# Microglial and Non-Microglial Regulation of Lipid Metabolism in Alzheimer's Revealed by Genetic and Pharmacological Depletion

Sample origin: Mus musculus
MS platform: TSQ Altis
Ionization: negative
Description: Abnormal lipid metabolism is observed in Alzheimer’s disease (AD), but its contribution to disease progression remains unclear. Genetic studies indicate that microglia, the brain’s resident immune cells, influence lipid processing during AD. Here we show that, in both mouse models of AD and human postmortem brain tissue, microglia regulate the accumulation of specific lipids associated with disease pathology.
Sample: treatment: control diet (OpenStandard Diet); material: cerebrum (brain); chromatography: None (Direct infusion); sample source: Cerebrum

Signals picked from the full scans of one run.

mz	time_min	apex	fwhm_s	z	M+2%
748.9	0.60	6.5e4	5	-	-
639.0	0.60	6.3e4	9	-	-
994.8	0.60	6.1e4	5	-	-
872.0	0.60	6.1e4	9	-	-
724.0	0.60	6.0e4	18	-	-
718.1	0.60	6.0e4	3	-	-
603.6	0.60	5.9e4	26	-	-
707.8	0.60	5.8e4	16	-	-
843.2	0.60	5.8e4	10	-	-
641.3	0.60	5.8e4	9	-	-
636.4	0.60	5.8e4	12	-	-
738.8	0.60	5.7e4	10	-	-
692.2	0.60	5.3e4	11	-	-
671.2	0.60	5.0e4	11	-	-
966.3	0.60	5.0e4	5	-	-
627.4	0.60	4.7e4	7	-	-
917.5	0.60	4.7e4	10	-	-
984.0	0.60	4.6e4	13	-	-
929.3	0.60	4.5e4	12	-	-
950.9	0.60	4.4e4	6	-	-
895.5	0.60	4.4e4	17	-	-
875.3	0.60	4.1e4	10	-	-
898.0	0.60	4.1e4	14	-	-
990.6	0.60	4.0e4	5	-	-
709.6	0.61	1.0e5	19	-	-
649.2	0.61	8.6e4	4	-	-
766.1	0.61	7.0e4	4	-	-
732.9	0.61	6.6e4	6	-	-
757.6	0.61	6.4e4	7	-	-
664.7	0.61	6.4e4	10	-	-
639.9	0.61	6.3e4	11	-	-
930.6	0.61	5.9e4	8	1	-
685.1	0.61	5.9e4	10	-	-
683.1	0.61	5.8e4	10	-	-
829.6	0.61	5.7e4	13	-	-
913.7	0.61	5.6e4	12	1	-
815.2	0.61	5.5e4	9	-	-
851.6	0.61	5.4e4	18	-	-
927.3	0.61	4.9e4	12	-	-
901.2	0.61	4.9e4	6	1	-
621.7	0.61	4.8e4	10	-	-
875.9	0.61	4.1e4	10	-	-
988.7	0.61	3.9e4	8	-	-
946.0	0.61	3.8e4	21	-	-
956.6	0.61	3.3e4	9	-	-
659.0	0.63	7.9e4	9	-	-
633.9	0.63	7.4e4	13	-	-
892.5	0.63	6.9e4	9	-	-
618.8	0.63	6.8e4	20	-	-
691.2	0.63	6.1e4	10	-	-
634.9	0.63	6.0e4	16	-	-
606.2	0.63	5.6e4	14	-	-
782.5	0.63	5.6e4	3	-	-
967.3	0.63	5.5e4	9	-	-
663.8	0.63	5.2e4	11	-	-
653.3	0.63	5.0e4	8	-	-
907.1	0.63	4.3e4	22	-	-
981.1	0.63	3.7e4	10	-	-
975.0	0.63	3.3e4	6	-	-
959.3	0.63	2.7e4	18	-	-
600.4	0.64	7.6e4	13	-	-
863.5	0.64	7.4e4	6	-	-
846.4	0.64	7.0e4	25	-	-
986.6	0.64	6.1e4	33	-	-
656.3	0.64	4.8e4	7	-	-
962.0	0.64	4.3e4	6	-	-
937.0	0.64	3.9e4	6	-	-
985.2	0.64	3.5e4	8	-	-
659.8	0.65	7.5e4	22	-	-
614.7	0.65	6.6e4	6	-	-
607.5	0.65	4.4e4	6	-	-
915.5	0.65	3.4e4	26	-	-
831.0	0.65	3.3e4	13	-	-
761.9	0.67	6.4e4	10	-	-
622.8	0.67	6.1e4	11	-	-
850.2	0.67	5.6e4	9	-	-
993.2	0.67	5.3e4	24	-	-
677.3	0.67	4.9e4	20	-	-
919.0	0.67	4.3e4	6	-	-
893.7	0.67	3.9e4	16	-	-
931.8	0.67	3.4e4	10	-	-
643.9	0.68	5.8e4	7	-	-
786.9	0.68	5.1e4	10	-	-
823.8	0.68	4.5e4	6	-	-
704.9	0.68	4.2e4	11	-	-
878.2	0.68	3.9e4	6	-	-
670.3	0.68	3.7e4	13	-	-
996.8	0.68	2.6e4	11	-	-
615.9	0.69	5.5e4	34	-	-
744.9	0.69	4.8e4	5	-	-
810.1	0.69	4.6e4	4	-	-
637.9	0.69	4.5e4	17	-	-
672.6	0.69	4.5e4	4	-	-
757.2	0.69	3.8e4	6	-	-
964.9	0.69	3.7e4	6	-	-
869.8	0.69	3.2e4	6	-	-
928.7	0.71	5.9e4	2	-	-
811.1	0.71	5.2e4	3	-	-
733.3	0.71	4.2e4	6	-	-
611.2	0.71	3.6e4	6	-	-
983.6	0.71	3.3e4	5	-	-
600.4	0.72	8.0e4	5	-	-
748.2	0.72	6.2e4	11	-	-
630.9	0.72	5.5e4	16	-	-
647.2	0.72	5.2e4	11	-	-
670.7	0.72	5.0e4	7	-	-
663.1	0.72	4.6e4	6	-	-
711.9	0.72	4.4e4	7	-	-
764.8	0.72	4.3e4	7	-	-
821.1	0.72	4.2e4	7	-	-
979.5	0.72	4.1e4	8	-	-
969.5	0.72	4.1e4	6	1	-
913.0	0.72	3.7e4	6	-	-
925.0	0.72	3.1e4	10	-	-
987.9	0.72	3.0e4	13	-	-
873.0	0.72	2.5e4	12	-	-
981.5	0.72	2.2e4	2	-	-
678.4	0.73	2.8e5	10	-	-
786.1	0.73	5.6e4	3	-	-
661.1	0.73	5.3e4	7	-	-
816.2	0.73	5.0e4	12	-	-
845.5	0.73	4.1e4	6	-	-
914.0	0.73	4.1e4	4	-	-
942.4	0.73	4.0e4	13	-	-
977.2	0.73	4.0e4	10	1	-
814.2	0.73	3.9e4	5	-	-
895.0	0.73	2.8e4	8	-	-
922.0	0.73	2.5e4	14	-	-
917.9	0.73	1.7e4	5	-	-
745.7	0.75	5.3e4	8	-	-
630.0	0.75	5.1e4	18	-	-
755.2	0.75	5.0e4	10	-	-
952.7	0.75	4.9e4	6	-	-
929.4	0.75	3.0e4	8	-	-
971.9	0.75	3.0e4	8	-	-
919.5	0.75	2.9e4	5	-	-
736.2	0.76	4.9e4	7	-	-
998.5	0.76	3.6e4	10	-	-
909.2	0.76	3.5e4	14	1	-
827.5	0.76	3.1e4	7	-	-
773.2	0.78	7.3e4	6	-	-
698.9	0.78	5.0e4	14	-	-
640.3	0.78	4.2e4	4	-	-
608.4	0.78	3.1e4	6	-	-
824.2	0.79	5.6e4	7	1	-
697.7	0.79	4.2e4	5	-	-
638.4	0.79	4.0e4	6	-	-
924.5	0.79	3.9e4	17	-	-
861.5	0.79	3.7e4	9	-	-
614.8	0.79	3.7e4	7	-	-
988.6	0.79	3.4e4	5	-	-
954.9	0.79	3.2e4	3	-	-
799.9	0.79	2.8e4	10	-	-
647.9	0.80	6.7e4	13	-	-
760.8	0.80	5.4e4	8	-	-
706.4	0.80	4.3e4	6	-	-
917.0	0.80	3.5e4	10	-	-
998.0	0.80	1.7e4	8	-	-
716.3	0.82	6.8e4	6	-	-
890.1	0.82	5.5e4	8	-	-
624.5	0.82	4.4e4	11	-	-
803.1	0.82	3.1e4	7	-	-
973.6	0.82	2.8e4	5	-	-
964.6	0.82	2.8e4	11	-	-
751.8	0.83	7.8e4	6	-	-
710.2	0.83	6.2e4	14	-	-
650.8	0.83	4.7e4	6	-	-
673.8	0.83	4.6e4	8	-	-
891.6	0.83	4.1e4	18	-	-
988.9	0.83	3.2e4	9	-	-
923.1	0.83	3.1e4	10	-	-
970.4	0.83	3.0e4	4	-	-
689.2	0.83	2.9e4	7	-	-
934.1	0.83	2.7e4	6	-	-
978.8	0.83	2.7e4	6	-	-
614.2	0.84	6.7e4	6	-	-
823.6	0.84	4.1e4	7	-	-
990.6	0.84	3.9e4	6	-	-
853.0	0.84	3.9e4	7	-	-
828.3	0.84	2.9e4	6	-	-
924.9	0.84	2.6e4	6	-	-
831.9	0.84	2.2e4	4	-	-
738.9	0.86	9.9e4	8	-	-
810.9	0.86	5.8e4	7	-	-
632.7	0.86	5.6e4	5	-	-
905.0	0.86	5.3e4	6	-	-
810.2	0.86	5.0e4	9	-	-
936.3	0.86	3.7e4	5	-	-
897.4	0.86	3.5e4	6	-	-
998.3	0.86	3.4e4	6	-	-
960.8	0.86	3.2e4	8	-	-
960.0	0.86	3.2e4	18	-	-
756.4	0.87	8.0e4	7	-	-
723.5	0.87	5.4e4	14	-	-
690.1	0.87	3.8e4	9	-	-
913.6	0.87	3.3e4	7	-	-
637.4	0.87	3.2e4	8	-	-
697.2	0.87	2.9e4	5	-	-
964.0	0.87	2.7e4	13	-	-
949.7	0.87	2.4e4	14	-	-
